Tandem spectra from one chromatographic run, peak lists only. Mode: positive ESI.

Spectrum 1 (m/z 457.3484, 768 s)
(117.120,6%), (184.889,13%), (445.447,9%), (457.349,100%)

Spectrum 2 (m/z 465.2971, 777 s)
(67.843,46%), (150.321,100%), (178.105,13%), (291.126,16%)

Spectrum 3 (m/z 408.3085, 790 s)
(81.018,100%), (94.026,44%), (108.042,4%), (122.057,8%), (136.073,8%), (150.089,12%), (164.104,17%), (178.120,12%), (192.134,9%), (206.152,11%), (221.175,16%), (250.177,77%), (266.173,17%)

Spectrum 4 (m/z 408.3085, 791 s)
(81.018,44%), (94.026,9%), (136.073,4%), (178.120,6%), (192.137,6%), (206.151,11%), (220.166,8%), (221.175,100%), (222.183,4%), (250.178,76%), (266.173,31%), (362.303,16%), (406.294,13%)

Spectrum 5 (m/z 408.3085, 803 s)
(67.002,16%), (81.018,100%), (94.026,27%), (122.058,19%), (123.065,19%), (136.072,16%), (137.081,9%), (150.089,26%), (164.104,16%), (178.082,11%), (192.137,28%), (250.177,64%), (266.173,10%), (380.330,27%)

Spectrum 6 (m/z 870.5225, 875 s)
(85.099,7%), (86.095,17%), (146.981,39%), (226.947,4%), (597.487,19%), (619.467,100%), (620.466,7%), (741.364,4%), (743.462,40%), (802.535,23%), (803.531,11%)

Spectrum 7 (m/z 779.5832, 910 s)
(86.096,4%), (146.980,3%), (597.483,8%), (598.308,1%), (721.478,30%), (721.878,1%), (779.579,100%)

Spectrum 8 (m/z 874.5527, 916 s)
(146.984,3%), (803.198,1%), (806.568,15%), (807.073,1%), (807.434,1%), (807.576,2%), (808.192,1%), (808.283,1%), (869.277,1%), (872.775,1%), (874.555,100%)

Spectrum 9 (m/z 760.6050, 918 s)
(140.067,5%), (142.945,1%), (184.072,16%), (532.015,1%), (673.537,12%), (760.607,100%)

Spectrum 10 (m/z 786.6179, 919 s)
(86.095,2%), (184.073,30%), (185.076,9%), (186.079,2%), (504.243,3%), (506.263,2%), (699.552,9%), (781.327,2%), (781.703,3%), (784.396,3%), (786.618,100%)

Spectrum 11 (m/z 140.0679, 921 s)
(96.078,74%), (140.068,100%)

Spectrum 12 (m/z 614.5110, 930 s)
(45.032,11%), (59.060,23%), (59.088,2%), (90.976,11%), (221.081,3%), (242.930,2%), (516.387,2%), (566.488,3%), (610.660,2%), (614.511,100%)

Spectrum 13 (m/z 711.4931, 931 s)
(59.060,70%), (691.883,5%), (711.494,100%)

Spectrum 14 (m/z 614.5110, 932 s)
(205.105,31%), (483.541,31%), (483.566,5%), (614.513,100%)

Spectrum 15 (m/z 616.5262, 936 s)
(184.067,3%), (209.019,6%), (301.250,25%), (613.023,29%), (616.526,100%)

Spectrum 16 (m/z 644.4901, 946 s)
(59.059,100%), (586.440,4%), (644.493,95%)

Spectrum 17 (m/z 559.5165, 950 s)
(291.929,2%), (559.517,100%)

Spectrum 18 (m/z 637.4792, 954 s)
(101.070,11%), (101.093,1%), (101.125,1%), (303.227,11%), (303.277,1%), (569.407,5%), (633.722,1%), (634.909,1%), (637.481,100%)

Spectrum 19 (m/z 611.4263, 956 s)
(480.818,4%), (570.383,11%), (609.387,4%), (611.427,100%)

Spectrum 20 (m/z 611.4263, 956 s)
(331.184,5%), (517.905,16%), (518.015,1%), (611.427,100%)

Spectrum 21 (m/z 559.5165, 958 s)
(80.947,21%), (556.146,10%), (559.519,100%)

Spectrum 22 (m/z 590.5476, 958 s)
(67.897,28%), (151.969,66%), (152.016,3%), (298.269,54%), (590.545,100%)

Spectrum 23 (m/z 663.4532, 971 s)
(57.070,11%), (363.172,5%), (383.141,14%), (439.202,51%), (495.265,100%), (496.269,15%), (551.327,12%)

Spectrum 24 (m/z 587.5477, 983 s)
(502.694,8%), (584.183,5%), (587.550,100%)

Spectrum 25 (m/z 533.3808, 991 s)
(51.940,5%), (58.073,17%), (99.081,56%), (110.102,100%), (110.145,4%), (167.051,51%), (167.075,5%), (168.082,50%)

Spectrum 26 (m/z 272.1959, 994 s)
(88.075,19%), (185.128,5%), (207.185,11%), (272.197,100%)

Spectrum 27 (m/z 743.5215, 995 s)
(355.224,22%), (411.292,13%), (463.284,100%), (743.523,7%)

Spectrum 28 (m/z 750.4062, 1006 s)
(87.090,39%), (575.024,6%), (705.165,5%), (709.171,6%), (709.385,100%), (709.456,4%), (709.604,5%), (710.313,9%), (710.589,8%), (711.300,6%), (746.722,7%), (750.408,12%)

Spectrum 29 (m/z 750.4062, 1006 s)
(59.057,4%), (87.092,9%), (622.639,6%), (703.479,8%), (709.384,100%), (709.612,4%), (709.772,5%)

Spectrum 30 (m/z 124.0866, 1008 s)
(42.033,51%), (83.061,100%)

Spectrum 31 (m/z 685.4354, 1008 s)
(361.236,7%), (685.435,100%)

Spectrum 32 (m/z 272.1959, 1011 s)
(88.013,4%), (88.075,67%), (89.080,10%), (126.108,3%), (128.106,70%), (185.129,64%), (266.016,6%), (272.199,100%)

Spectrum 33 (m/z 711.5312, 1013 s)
(186.220,12%), (253.196,7%), (433.307,100%), (694.219,11%), (711.535,10%)

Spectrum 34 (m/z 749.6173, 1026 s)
(59.060,73%), (749.616,100%)

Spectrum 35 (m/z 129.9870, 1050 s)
(85.996,100%), (112.038,100%), (112.103,5%)

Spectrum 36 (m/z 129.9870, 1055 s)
(62.451,22%), (85.996,100%)

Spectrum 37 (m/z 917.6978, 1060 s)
(319.847,22%), (656.349,21%), (849.685,100%)

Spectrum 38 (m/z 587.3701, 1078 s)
(85.996,40%), (118.024,20%), (129.987,100%), (261.134,7%), (272.103,34%), (541.334,13%), (583.840,5%), (587.369,36%)

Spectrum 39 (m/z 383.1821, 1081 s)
(167.035,19%), (184.076,31%), (381.398,20%), (383.180,100%)

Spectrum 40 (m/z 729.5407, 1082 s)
(726.332,3%), (727.208,2%), (729.542,100%)

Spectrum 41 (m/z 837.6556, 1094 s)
(129.987,27%), (130.010,2%), (159.115,18%), (159.139,2%), (235.131,12%), (265.874,3%), (533.411,5%), (553.389,23%), (553.460,2%), (555.404,18%), (556.635,2%), (603.533,10%), (837.656,100%)

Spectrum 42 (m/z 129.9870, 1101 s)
(43.037,45%), (60.063,100%), (85.996,11%), (90.091,28%)

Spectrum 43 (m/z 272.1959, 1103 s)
(88.074,19%), (128.105,10%), (185.127,19%), (272.195,100%)

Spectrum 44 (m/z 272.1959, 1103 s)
(44.049,5%), (71.755,10%), (88.074,100%), (88.370,12%)

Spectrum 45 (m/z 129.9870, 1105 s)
(57.068,10%), (59.059,45%), (60.062,57%), (85.997,100%)

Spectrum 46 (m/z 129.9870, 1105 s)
(43.016,100%), (43.161,19%)

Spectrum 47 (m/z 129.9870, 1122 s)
(42.032,100%), (43.017,58%), (44.020,51%)

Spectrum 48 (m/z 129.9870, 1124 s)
(58.073,29%), (60.043,41%), (85.998,100%), (103.938,38%)

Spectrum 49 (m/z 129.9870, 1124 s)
(43.030,100%), (57.070,30%), (59.060,78%), (75.812,13%)

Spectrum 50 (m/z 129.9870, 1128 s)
(59.059,29%), (84.063,36%), (85.997,100%)

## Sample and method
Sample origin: Aspergillus section Flavi
Instrument: Agilent Quadrupole Time-of-Flight LC/MS
Study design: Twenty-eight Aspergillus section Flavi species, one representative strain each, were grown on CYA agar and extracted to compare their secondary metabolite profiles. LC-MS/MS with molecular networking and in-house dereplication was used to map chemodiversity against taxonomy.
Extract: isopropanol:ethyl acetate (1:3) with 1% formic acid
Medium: Czapek yeast agar (CYA)
Time: 7 days
Material: agar culture plugs
Dataset: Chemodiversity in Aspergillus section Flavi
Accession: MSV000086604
